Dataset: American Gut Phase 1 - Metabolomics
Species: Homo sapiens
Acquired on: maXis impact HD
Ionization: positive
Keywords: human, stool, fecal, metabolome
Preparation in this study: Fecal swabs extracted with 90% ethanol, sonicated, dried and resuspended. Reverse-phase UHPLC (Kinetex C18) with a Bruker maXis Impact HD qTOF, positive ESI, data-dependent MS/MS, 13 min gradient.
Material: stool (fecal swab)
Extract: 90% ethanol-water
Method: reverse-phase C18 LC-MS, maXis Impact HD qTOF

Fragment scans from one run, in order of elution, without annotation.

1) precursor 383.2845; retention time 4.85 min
[171.1387,100]
[172.1425,11]
[365.2525,11]

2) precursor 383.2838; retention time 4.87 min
[171.1384,100]
[172.1416,11]
[365.2530,10]

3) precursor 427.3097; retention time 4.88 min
[171.1383,100]
[172.1418,12]
[409.2814,14]

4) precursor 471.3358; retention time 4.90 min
[171.1385,100]
[172.1421,11]
[453.3058,16]
[454.3081,5]

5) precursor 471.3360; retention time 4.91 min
[171.1386,100]
[172.1416,12]
[453.3062,18]
[454.3073,4]

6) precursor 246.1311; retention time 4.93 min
[124.0858,30]
[141.1006,10]
[152.0579,11]
[161.0664,15]
[161.2038,7]
[162.9703,8]
[163.0293,12]
[171.1372,52]
[171.1680,10]
[172.9842,8]
[183.0769,83]
[183.1735,9]
[189.0438,18]
[205.8820,5]
[207.0594,23]
[233.0696,9]
[234.0722,9]
[246.1334,100]

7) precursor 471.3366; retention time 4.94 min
[171.1383,100]
[172.1413,12]
[453.3051,14]
[454.3090,5]

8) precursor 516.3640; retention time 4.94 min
[89.0602,5]
[133.0863,5]
[171.1384,100]
[172.1417,10]
[497.3326,17]
[498.3356,5]
[514.3591,23]

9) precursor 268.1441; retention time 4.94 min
[100.9872,2]
[135.0474,2]
[139.0521,4]
[141.0491,2]
[145.0155,5]
[153.0713,1]
[161.0135,2]
[161.0580,4]
[163.0267,7]
[171.1387,24]
[172.1351,3]
[176.8174,2]
[177.0495,2]
[178.1745,2]
[181.1580,2]
[183.0727,3]
[189.0441,5]
[191.0982,2]
[196.0887,2]
[204.0843,2]
[205.0366,4]
[205.0934,11]
[207.0566,5]
[209.1093,3]
[209.2304,1]
[210.1206,1]
[225.0591,1]
[231.0537,3]
[233.0721,5]
[233.1510,2]
[237.0736,2]
[244.1075,3]
[246.1309,1]
[251.0757,4]
[252.0883,1]
[268.1440,100]

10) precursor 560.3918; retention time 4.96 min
[89.0605,5]
[133.0865,5]
[171.1386,100]
[172.1419,11]
[541.3586,24]
[542.3614,7]
[558.3846,54]

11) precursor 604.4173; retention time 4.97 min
[89.0608,5]
[133.0869,6]
[171.1384,100]
[172.1422,12]
[585.3845,15]
[586.3881,4]
[602.4114,48]

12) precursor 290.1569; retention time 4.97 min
[97.9913,4]
[99.0616,3]
[102.0586,3]
[119.0016,3]
[122.0724,3]
[124.9932,2]
[126.0448,9]
[130.0442,4]
[152.0594,6]
[161.0106,3]
[161.0658,10]
[163.0253,3]
[171.0159,3]
[171.1388,27]
[172.1505,5]
[174.0700,15]
[183.0853,3]
[196.0844,3]
[206.0924,4]
[207.0527,7]
[224.1158,3]
[227.1026,14]
[233.0706,10]
[233.1027,2]
[235.0614,3]
[239.0776,3]
[240.8829,3]
[242.2518,16]
[249.1856,2]
[251.0764,12]
[259.0966,3]
[277.1011,6]
[279.0362,4]
[279.1000,3]
[288.2629,2]
[290.1575,100]

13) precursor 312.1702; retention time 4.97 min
[130.0486,2]
[135.0484,2]
[137.0937,1]
[139.0513,1]
[145.0168,4]
[152.0626,3]
[153.0646,2]
[161.0684,7]
[163.0284,3]
[166.0752,2]
[171.1382,12]
[174.0693,13]
[183.0814,2]
[183.1342,2]
[189.0432,3]
[195.0796,2]
[196.0882,7]
[205.0891,2]
[207.0567,10]
[208.0544,2]
[224.1189,2]
[225.0616,2]
[227.1043,2]
[233.0692,6]
[240.1147,4]
[251.0789,3]
[268.1447,4]
[268.2672,2]
[269.0252,1]
[277.0972,7]
[278.1002,1]
[295.1649,1]
[305.1223,1]
[310.2159,2]
[310.2822,2]
[312.1699,100]

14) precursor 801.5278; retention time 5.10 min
[391.2843,5]
[411.2506,100]
[412.2544,27]
[413.2660,44]
[414.2693,10]
[801.5256,6]

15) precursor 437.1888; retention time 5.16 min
[77.0952,9]
[101.0624,10]
[109.0999,9]
[119.0875,9]
[120.0922,10]
[137.1385,7]
[152.0758,7]
[155.1098,7]
[171.1365,7]
[177.1098,9]
[183.1017,8]
[196.1409,9]
[217.0657,8]
[229.1957,7]
[238.1582,12]
[240.9819,10]
[251.9798,9]
[253.2099,8]
[297.1383,8]
[302.1800,6]
[325.0729,9]
[344.8775,10]
[355.1140,7]
[361.2754,13]
[369.1477,7]
[373.1374,12]
[383.9495,8]
[389.1156,7]
[391.1573,30]
[407.1138,7]
[409.1592,12]
[410.1773,8]
[414.1529,13]
[426.2591,24]
[430.1263,12]
[437.1946,100]

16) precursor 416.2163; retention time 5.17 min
[119.0863,100]
[120.0897,17]
[135.0797,17]
[391.1480,11]

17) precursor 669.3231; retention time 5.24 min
[119.0895,8]
[131.0733,13]
[145.1000,8]
[151.0415,7]
[152.1767,7]
[163.1556,9]
[177.1217,9]
[269.1052,7]
[312.1861,8]
[321.1467,11]
[324.2613,8]
[337.1556,10]
[343.1411,24]
[357.1458,100]
[358.1556,17]
[359.1355,8]
[369.1729,8]
[373.1842,7]
[398.1996,11]
[399.0473,7]
[421.7818,8]
[425.2318,7]
[436.2882,7]
[437.2418,14]
[489.3385,9]
[560.3824,11]
[571.3198,8]
[572.3445,15]
[604.2422,10]
[609.2783,10]
[634.0945,9]
[635.0442,9]
[661.3529,9]
[662.3806,9]
[667.4256,7]
[669.3290,31]

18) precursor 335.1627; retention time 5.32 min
[127.1447,8]
[134.0833,9]
[141.1657,8]
[171.0799,7]
[183.1814,8]
[199.1990,8]
[219.1167,6]
[277.1456,6]
[299.2217,5]
[304.8781,10]
[305.1700,8]
[310.1186,5]
[319.2818,13]
[333.1807,8]
[335.1643,100]

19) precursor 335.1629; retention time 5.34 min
[81.0719,12]
[95.0820,6]
[119.0801,10]
[143.9766,6]
[150.0560,9]
[159.1124,9]
[193.1262,10]
[194.1156,7]
[197.1509,9]
[203.1317,8]
[207.1027,7]
[227.1342,5]
[229.0492,8]
[235.1384,10]
[277.1776,14]
[290.2860,6]
[292.8726,7]
[297.1197,8]
[330.0846,12]
[333.1111,6]
[333.1981,8]
[335.1645,100]

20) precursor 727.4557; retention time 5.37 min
[79.0524,7]
[89.0609,12]
[97.0690,7]
[121.0288,8]
[133.0890,11]
[142.0771,7]
[218.0870,7]
[221.1380,6]
[277.2237,6]
[305.2482,10]
[310.1927,10]
[323.2583,30]
[324.2612,7]
[337.2297,7]
[411.1693,9]
[413.2660,100]
[414.2706,30]
[415.2860,69]
[416.2873,23]
[417.2841,7]
[418.0164,7]
[433.2891,21]
[434.2247,7]
[434.2870,7]
[634.3872,7]
[664.3010,7]
[665.2499,7]
[671.3542,7]
[685.3396,7]
[693.4899,8]
[703.3069,12]
[720.3465,7]
[721.2943,9]
[724.3089,10]
[724.4167,8]
[725.3280,29]

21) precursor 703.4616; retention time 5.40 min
[119.0793,12]
[121.0697,14]
[121.1011,17]
[135.1136,12]
[171.1406,19]
[189.1273,10]
[195.1407,21]
[208.7564,10]
[223.1435,15]
[241.1932,10]
[253.2188,17]
[269.2068,15]
[270.2215,13]
[285.1816,9]
[297.2026,9]
[300.1446,10]
[322.0803,18]
[337.2460,20]
[339.2513,10]
[341.2197,12]
[355.2617,100]
[356.1248,12]
[356.2639,22]
[357.1417,10]
[357.2828,76]
[371.1577,27]
[373.2712,89]
[374.2743,32]
[406.1726,10]
[414.2679,12]
[601.3554,10]
[617.3911,9]
[691.1471,9]
[697.3725,9]
[700.4812,13]
[701.3685,10]

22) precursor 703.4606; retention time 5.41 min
[148.1209,10]
[155.0908,9]
[159.1190,20]
[159.8769,9]
[171.1375,11]
[177.1086,9]
[189.1603,12]
[209.1347,9]
[217.1183,11]
[225.1642,29]
[247.1701,10]
[253.0305,9]
[253.2097,11]
[261.1896,15]
[269.1826,10]
[269.2093,17]
[337.2533,28]
[339.1028,10]
[351.1356,9]
[355.2599,100]
[356.2664,13]
[357.1444,18]
[357.2794,62]
[358.1475,17]
[371.1724,35]
[372.1643,9]
[373.2754,53]
[374.2782,26]
[386.9415,10]
[405.1638,13]
[541.3066,9]
[643.3321,10]
[644.3443,11]
[700.4696,12]
[701.2993,10]
[701.4042,24]

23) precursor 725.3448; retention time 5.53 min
[117.0970,13]
[119.0836,11]
[156.1372,13]
[189.1199,11]
[204.1830,11]
[207.0607,11]
[233.0751,10]
[298.1899,10]
[323.2697,11]
[351.1292,13]
[369.1461,14]
[371.1675,26]
[373.1671,11]
[457.2491,11]
[487.0359,13]
[525.2667,12]
[545.2758,12]
[563.2764,10]
[585.3116,11]
[603.3810,13]
[605.2817,14]
[607.3062,11]
[618.9821,12]
[620.8973,14]
[645.3159,13]
[665.3205,37]
[666.3226,12]
[667.2896,13]
[667.3649,12]
[700.7928,12]
[701.3154,11]
[703.2876,11]
[721.4156,19]
[723.3176,20]
[723.4266,21]
[725.3394,100]

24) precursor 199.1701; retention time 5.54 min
[95.0869,8]
[110.0207,7]
[137.1320,5]
[155.1413,6]
[186.0827,10]
[199.1673,100]

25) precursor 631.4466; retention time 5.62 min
[89.0610,5]
[133.0860,5]
[199.1700,100]
[200.1738,10]
[613.4164,11]
[631.4473,14]

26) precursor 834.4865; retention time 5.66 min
[89.0595,6]
[133.0850,4]
[199.1694,30]
[733.5460,8]
[737.5035,100]
[738.5063,35]
[739.5121,11]
[759.5475,4]

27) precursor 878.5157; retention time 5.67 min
[177.1133,4]
[199.1692,11]
[778.5684,6]
[781.5276,100]
[782.5293,48]
[783.5267,6]
[861.4999,5]

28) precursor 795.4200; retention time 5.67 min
[89.0625,8]
[124.9925,4]
[133.0867,6]
[151.1147,4]
[199.1413,8]
[199.1682,10]
[200.1732,4]
[223.1517,4]
[257.2412,4]
[265.1039,4]
[265.1670,4]
[283.1755,4]
[371.1610,5]
[439.1826,4]
[448.2246,4]
[474.3351,5]
[671.3614,5]
[675.4660,12]
[677.4844,4]
[693.4751,12]
[694.4807,41]
[695.4791,10]
[696.5078,4]
[710.5231,5]
[715.5194,18]
[716.5209,6]
[724.4470,4]
[738.3552,4]
[767.6240,4]
[770.0107,4]
[792.4106,6]
[792.5032,7]
[793.1624,4]
[793.3514,6]
[793.4983,7]
[795.4158,100]

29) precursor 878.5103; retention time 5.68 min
[133.0815,5]
[199.1692,7]
[777.5774,9]
[781.5292,100]
[782.5336,43]
[783.5402,11]

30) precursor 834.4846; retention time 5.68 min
[177.1142,6]
[199.1694,13]
[737.5013,100]
[738.5050,34]
[739.5024,6]

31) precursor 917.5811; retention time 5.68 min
[89.0614,7]
[133.0865,11]
[248.9178,6]
[265.1667,6]
[301.2735,7]
[455.0618,4]
[557.7957,5]
[694.8052,5]
[803.5630,6]
[820.6049,33]
[821.6050,15]
[822.6120,6]
[825.5568,100]
[826.5593,18]
[900.5568,6]
[913.4640,4]
[913.5301,5]
[914.5285,5]

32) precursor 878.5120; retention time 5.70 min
[777.5786,5]
[781.5274,100]
[782.5312,47]
[783.5220,5]

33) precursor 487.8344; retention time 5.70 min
[89.0586,11]
[133.0872,13]
[155.1009,6]
[177.1187,14]
[179.0001,6]
[211.1371,6]
[222.9688,8]
[240.9896,11]
[277.0063,37]
[278.0114,13]
[279.2321,6]
[294.1744,6]
[321.1273,6]
[353.2295,9]
[383.1572,20]
[400.7632,6]
[401.1606,30]
[407.3356,7]
[411.1777,8]
[419.1769,100]
[421.1492,7]
[421.1870,8]
[437.1902,36]
[438.1851,14]
[439.1869,8]
[442.1947,65]
[443.2002,8]
[444.1862,6]
[446.1836,6]
[446.2818,32]
[446.7535,6]
[446.7872,16]
[447.2034,6]
[460.2044,10]
[461.2063,7]
[485.3214,11]

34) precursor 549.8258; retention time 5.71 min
[89.0608,13]
[99.1193,6]
[111.1190,6]
[115.0811,6]
[131.0992,9]
[133.0894,27]
[148.0381,6]
[177.1126,6]
[188.0804,6]
[199.1185,9]
[232.1341,11]
[243.1957,6]
[271.1994,6]
[272.2154,7]
[312.1978,6]
[331.1847,8]
[335.1808,8]
[400.6724,6]
[446.1349,10]
[473.3415,15]
[490.3237,7]
[498.4830,6]
[498.8731,15]
[501.8358,14]
[502.3430,10]
[507.3652,9]
[507.7803,7]
[507.8875,7]
[509.8480,26]
[510.3470,18]
[510.8482,10]
[511.8030,6]
[512.3297,38]
[512.8199,9]
[535.2053,6]
[547.3467,100]

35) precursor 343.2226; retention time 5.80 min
[83.0894,7]
[99.0487,13]
[105.0333,6]
[105.0711,9]
[109.1048,7]
[123.0401,9]
[125.0652,9]
[131.0087,10]
[155.0605,6]
[167.0868,7]
[208.1727,6]
[221.2264,6]
[223.1564,6]
[227.1006,7]
[251.0338,7]
[268.9981,6]
[284.0252,10]
[308.2955,6]
[309.2582,5]
[327.2068,8]
[341.1856,6]
[341.2130,6]
[341.2443,6]
[343.2232,100]

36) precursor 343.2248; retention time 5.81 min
[77.0051,7]
[91.0559,8]
[123.1174,5]
[137.1308,7]
[164.0685,8]
[165.0484,10]
[171.0115,8]
[171.0890,8]
[178.0801,6]
[183.1266,5]
[185.0239,6]
[185.0984,7]
[200.0503,9]
[205.1613,10]
[207.1830,8]
[225.2180,8]
[245.7383,10]
[267.1994,14]
[268.8928,6]
[273.1880,7]
[284.1932,9]
[300.1827,9]
[313.1718,7]
[321.8688,7]
[325.2594,5]
[341.2039,12]
[341.2545,7]
[343.2243,100]

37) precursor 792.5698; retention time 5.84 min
[115.0817,5]
[117.0916,5]
[133.0875,9]
[177.1133,5]
[233.1752,7]
[253.1338,7]
[261.0484,4]
[332.2060,4]
[389.2738,4]
[496.2710,7]
[516.7437,5]
[556.2919,5]
[693.4766,100]
[694.4778,43]
[695.4796,13]
[696.4813,5]
[713.3541,5]
[715.5186,4]
[773.4346,5]
[790.4875,7]
[790.5997,10]
[792.5653,21]

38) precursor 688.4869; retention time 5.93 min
[87.0468,10]
[89.0641,14]
[127.0743,8]
[133.0856,21]
[144.0785,7]
[165.0963,11]
[175.1464,8]
[177.1089,38]
[199.1493,20]
[213.1504,11]
[213.1853,100]
[214.1923,27]
[221.1428,8]
[227.1780,9]
[235.0494,8]
[265.1610,13]
[281.2507,16]
[298.2437,11]
[333.0132,7]
[371.2335,13]
[385.3963,9]
[393.2045,8]
[397.2238,9]
[513.8230,7]
[535.2925,8]
[605.4257,97]
[606.4268,56]
[607.4446,9]
[613.3382,10]
[633.3318,8]
[642.4342,11]
[671.4536,12]
[671.4864,9]
[684.3652,8]
[685.4066,14]
[688.4835,45]

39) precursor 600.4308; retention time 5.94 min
[81.0698,5]
[87.0433,15]
[89.0607,8]
[97.1021,6]
[119.0885,6]
[124.0850,5]
[133.0874,21]
[144.0768,5]
[146.0923,5]
[157.1236,9]
[187.1483,5]
[188.1038,7]
[213.1861,100]
[214.1904,26]
[229.1934,5]
[243.1563,7]
[281.2469,5]
[292.7263,5]
[298.2524,7]
[301.2236,6]
[517.3759,15]
[518.3769,6]
[533.8560,5]
[551.4021,6]
[551.8938,5]
[553.8729,13]
[554.3786,10]
[554.8889,6]
[556.3557,8]
[561.3644,5]
[579.3263,5]
[583.4111,11]
[597.1188,5]
[597.3406,8]
[598.4471,11]
[600.4365,54]

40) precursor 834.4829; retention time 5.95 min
[133.0876,4]
[733.5490,5]
[737.5002,100]
[738.5051,36]
[739.5008,10]
